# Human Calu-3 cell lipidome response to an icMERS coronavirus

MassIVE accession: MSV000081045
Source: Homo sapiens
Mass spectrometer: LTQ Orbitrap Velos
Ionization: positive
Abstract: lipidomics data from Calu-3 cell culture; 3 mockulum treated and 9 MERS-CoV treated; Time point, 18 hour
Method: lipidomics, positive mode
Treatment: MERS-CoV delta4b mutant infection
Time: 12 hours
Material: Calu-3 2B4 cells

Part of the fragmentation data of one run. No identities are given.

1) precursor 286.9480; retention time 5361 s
m/z 104.9608 / 1.000; 155.0160 / 0.107; 175.1323 / 0.057; 177.2130 / 0.153; 179.1069 / 0.057; 183.1592 / 0.073; 205.0909 / 0.154; 213.1259 / 0.129; 227.1796 / 0.252; 229.2117 / 0.296; 230.0578 / 0.060; 241.1918 / 0.086; 243.1768 / 0.075; 244.0959 / 0.087; 245.1135 / 0.188; 251.2134 / 0.094; 269.2044 / 0.596; 270.1686 / 0.108

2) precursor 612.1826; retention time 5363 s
m/z 149.0449 / 0.199; 221.0845 / 0.388; 222.0849 / 0.118; 223.0808 / 0.138; 239.0949 / 0.091; 266.9995 / 0.100; 268.9966 / 0.080; 281.0512 / 0.197; 283.0486 / 0.128; 285.0100 / 0.199; 287.0067 / 0.135; 299.0620 / 0.128; 301.0587 / 0.110; 355.0702 / 0.653; 356.0703 / 0.389; 357.0679 / 1.000; 402.9836 / 0.192; 417.0347 / 0.145

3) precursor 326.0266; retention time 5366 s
m/z 139.1231 / 0.020; 149.1414 / 0.026; 183.0739 / 0.048; 189.1264 / 0.036; 244.1424 / 0.049; 249.1587 / 0.021; 263.2591 / 0.022; 265.9982 / 1.000; 267.0722 / 0.464; 268.0237 / 0.043; 282.1350 / 0.036; 283.1562 / 0.033; 284.2783 / 0.075; 290.1976 / 0.054; 290.9629 / 0.047; 298.2190 / 0.051; 308.3236 / 0.421; 309.3242 / 0.120

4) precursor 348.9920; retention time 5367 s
m/z 120.1259 / 0.567; 129.9241 / 0.739; 144.8697 / 0.574; 148.0792 / 0.739; 184.9866 / 0.968; 199.0879 / 0.546; 202.2143 / 0.628; 234.0436 / 0.643; 280.0412 / 0.547; 288.9828 / 1.000

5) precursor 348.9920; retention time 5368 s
m/z 149.1406 / 0.038; 179.1660 / 0.063; 189.1685 / 0.045; 209.0890 / 0.052; 221.1873 / 0.041; 247.2425 / 0.076; 263.2460 / 0.075; 267.0031 / 0.076; 278.2373 / 0.044; 289.2495 / 0.190; 291.0067 / 0.162; 292.2032 / 0.055; 305.3434 / 0.104; 306.1937 / 0.065; 307.1272 / 0.078; 311.1604 / 0.037; 321.3737 / 0.148; 331.3549 / 1.000

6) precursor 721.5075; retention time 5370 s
m/z 184.0973 / 0.389; 397.3688 / 0.333; 537.6934 / 0.232; 595.4833 / 0.287; 597.5788 / 0.393; 636.5717 / 0.242; 639.5660 / 0.335; 660.8430 / 0.224; 661.5051 / 0.854; 662.2626 / 0.485; 663.5151 / 0.695; 664.7269 / 0.214; 665.5876 / 0.305; 667.7609 / 0.292; 686.0402 / 0.288; 703.7690 / 1.000; 704.8376 / 0.661; 705.8035 / 0.464

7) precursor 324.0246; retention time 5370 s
m/z 222.9769 / 0.171; 264.0032 / 0.437; 264.9872 / 1.000; 265.9886 / 0.041

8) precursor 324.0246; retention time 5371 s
m/z 179.0648 / 0.068; 180.1212 / 0.065; 207.1607 / 0.075; 239.0339 / 0.107; 243.0512 / 0.062; 262.2820 / 0.097; 264.0129 / 0.733; 265.0945 / 1.000; 266.0845 / 0.151; 267.1042 / 0.095; 268.1410 / 0.096; 279.3275 / 0.072; 281.2596 / 0.071; 282.1817 / 0.095; 296.2256 / 0.120; 305.3451 / 0.215; 306.1956 / 0.597; 307.1265 / 0.367

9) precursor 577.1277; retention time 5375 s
m/z 221.1133 / 0.072; 265.3253 / 0.082; 355.1772 / 0.158; 413.2527 / 0.166; 415.1166 / 0.098; 489.3324 / 0.084; 491.4019 / 0.076; 492.2192 / 0.087; 493.2113 / 0.111; 495.3702 / 0.149; 505.0379 / 0.074; 517.4579 / 0.268; 519.2620 / 0.362; 541.3966 / 0.181; 558.6339 / 0.394; 559.5718 / 1.000; 560.7071 / 0.227; 569.0820 / 0.352

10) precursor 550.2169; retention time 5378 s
m/z 147.0653 / 0.095; 149.0449 / 0.358; 167.0558 / 0.030; 207.0325 / 0.137; 207.9693 / 0.021; 209.0127 / 0.030; 221.0845 / 1.000; 225.0432 / 0.385; 239.0951 / 0.323; 281.0514 / 0.274; 295.1031 / 0.247; 299.0618 / 0.189; 313.1140 / 0.039; 353.8814 / 0.021; 355.0703 / 0.099; 369.1216 / 0.131; 481.0036 / 0.020; 491.2371 / 0.029

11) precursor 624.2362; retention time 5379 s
m/z 147.0658 / 0.119; 149.0450 / 0.313; 167.0559 / 0.052; 207.0324 / 0.200; 209.0128 / 0.047; 221.0844 / 1.000; 225.0430 / 0.555; 227.0228 / 0.021; 239.0950 / 0.276; 281.0512 / 0.320; 295.1030 / 0.363; 299.0620 / 0.207; 313.1148 / 0.044; 341.0165 / 0.040; 355.0710 / 0.059; 369.1226 / 0.121

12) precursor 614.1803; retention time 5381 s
m/z 149.0453 / 0.207; 151.0419 / 0.092; 221.0843 / 0.235; 222.0852 / 0.121; 223.0811 / 0.271; 268.9960 / 0.109; 283.0486 / 0.192; 285.0103 / 0.117; 287.0073 / 0.248; 301.0588 / 0.155; 355.0696 / 0.206; 356.0700 / 0.267; 357.0679 / 1.000; 358.0678 / 0.427; 359.0660 / 0.673; 402.9810 / 0.109; 404.9795 / 0.139; 417.0369 / 0.117

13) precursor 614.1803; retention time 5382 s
m/z 221.0362 / 0.037; 223.1154 / 0.057; 283.0220 / 0.079; 355.0860 / 0.191; 356.0736 / 0.237; 357.0584 / 1.000; 358.0583 / 0.584; 359.0379 / 0.798; 371.1292 / 0.029; 373.1610 / 0.061; 375.1157 / 0.031; 415.2885 / 0.031; 553.6481 / 0.033; 556.2770 / 0.032; 581.1603 / 0.152; 595.6646 / 0.043; 596.8165 / 0.152; 597.6338 / 0.117

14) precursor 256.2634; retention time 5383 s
m/z 116.0703 / 0.024; 170.9280 / 0.026; 175.0435 / 0.033; 178.1291 / 0.038; 183.0986 / 0.023; 196.1132 / 0.123; 197.1985 / 0.026; 198.0463 / 0.022; 212.1361 / 0.034; 213.1131 / 0.032; 214.0992 / 0.071; 215.0805 / 0.045; 220.1945 / 0.039; 221.2101 / 0.058; 228.2244 / 0.023; 238.0803 / 0.379; 239.1208 / 0.232; 256.2616 / 1.000

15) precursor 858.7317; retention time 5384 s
m/z 183.9716 / 1.000; 504.4772 / 0.042; 577.6694 / 0.039; 594.6588 / 0.043; 602.6398 / 0.038; 603.9291 / 0.062; 657.8135 / 0.044; 770.8019 / 0.055; 773.8850 / 0.052; 774.8801 / 0.034; 799.7607 / 0.073; 800.6286 / 0.100; 801.6516 / 0.033; 817.0795 / 0.036; 823.5043 / 0.036; 838.4659 / 0.062; 840.7690 / 0.135; 841.5247 / 0.033

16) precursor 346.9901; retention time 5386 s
m/z 109.0669 / 0.086; 110.0978 / 0.075; 137.1711 / 0.055; 185.0160 / 0.072; 186.9833 / 0.106; 223.2151 / 0.045; 228.2614 / 0.069; 241.0390 / 0.054; 245.2454 / 0.061; 262.1401 / 0.044; 265.0659 / 0.100; 287.1243 / 0.149; 289.1052 / 0.186; 301.3167 / 0.053; 303.2938 / 0.064; 305.0531 / 0.143; 329.2787 / 1.000; 330.2253 / 0.131

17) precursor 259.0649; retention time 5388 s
m/z 116.8421 / 0.109; 143.0679 / 0.220; 156.9975 / 0.168; 161.1742 / 0.089; 177.0740 / 0.352; 179.1975 / 0.087; 181.0860 / 0.150; 199.0954 / 0.812; 201.1797 / 0.259; 203.0712 / 0.162; 215.1115 / 0.388; 216.2342 / 0.140; 217.0109 / 0.847; 218.0420 / 0.165; 227.2332 / 0.237; 240.2135 / 0.128; 241.1377 / 1.000; 242.1704 / 0.666

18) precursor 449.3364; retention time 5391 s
m/z 85.0794 / 0.188; 99.1280 / 0.160; 141.0298 / 0.302; 142.1421 / 0.318; 143.1804 / 0.112; 288.9593 / 0.138; 290.1277 / 0.424; 291.2113 / 0.489; 307.3088 / 0.237; 309.2991 / 0.265; 367.1203 / 0.104; 389.2007 / 0.515; 391.3420 / 0.341; 406.1524 / 0.128; 413.4947 / 0.322; 431.3306 / 1.000; 432.3235 / 0.354; 441.3733 / 0.122

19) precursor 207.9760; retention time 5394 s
m/z 102.8585 / 0.013; 125.0708 / 0.012; 153.8508 / 0.012; 166.0869 / 0.042; 190.1209 / 0.017; 207.9762 / 1.000

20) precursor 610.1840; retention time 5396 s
m/z 147.0658 / 0.039; 149.0450 / 0.145; 221.0846 / 0.298; 239.0953 / 0.096; 266.9992 / 0.115; 281.0515 / 0.202; 285.0100 / 0.203; 299.0621 / 0.132; 326.9662 / 0.028; 344.9768 / 0.038; 355.0705 / 1.000; 400.9850 / 0.157; 415.0373 / 0.107; 418.9953 / 0.047; 489.0561 / 0.023

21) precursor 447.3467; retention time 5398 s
m/z 85.0307 / 0.218; 99.0157 / 0.153; 140.9961 / 0.709; 148.9997 / 0.069; 289.0273 / 1.000; 307.1472 / 0.328; 429.3484 / 0.035; 431.1676 / 0.041; 447.3515 / 0.067

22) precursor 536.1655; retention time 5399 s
m/z 147.0656 / 0.147; 149.0449 / 0.482; 167.0556 / 0.054; 221.0845 / 0.142; 223.0639 / 0.111; 225.0433 / 0.028; 239.0950 / 0.037; 281.0512 / 1.000; 299.0619 / 0.703; 326.9661 / 0.128; 341.0180 / 0.161; 344.9764 / 0.161; 355.0705 / 0.032; 359.0287 / 0.108; 415.0370 / 0.533; 503.1070 / 0.021

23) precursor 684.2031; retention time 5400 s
m/z 147.0657 / 0.149; 149.0449 / 0.456; 207.0324 / 0.153; 221.0844 / 0.506; 223.0637 / 0.077; 225.0430 / 0.389; 239.0950 / 0.164; 266.9991 / 0.176; 281.0512 / 0.239; 285.0098 / 0.339; 299.0618 / 0.165; 324.9865 / 0.094; 341.0176 / 1.000; 355.0701 / 0.367; 359.0285 / 0.778; 400.9845 / 0.227; 418.9952 / 0.066; 429.0884 / 0.077

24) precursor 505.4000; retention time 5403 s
m/z 223.2022 / 0.073; 281.1324 / 0.095; 283.1000 / 0.086; 393.3923 / 0.077; 417.2718 / 0.118; 421.4265 / 0.077; 423.1858 / 0.227; 431.4197 / 0.149; 445.2910 / 0.334; 447.3691 / 0.257; 459.5324 / 0.077; 461.8081 / 0.077; 463.2834 / 0.086; 477.5544 / 0.069; 487.5112 / 1.000; 488.4842 / 0.160; 496.8336 / 0.193; 497.5076 / 0.205
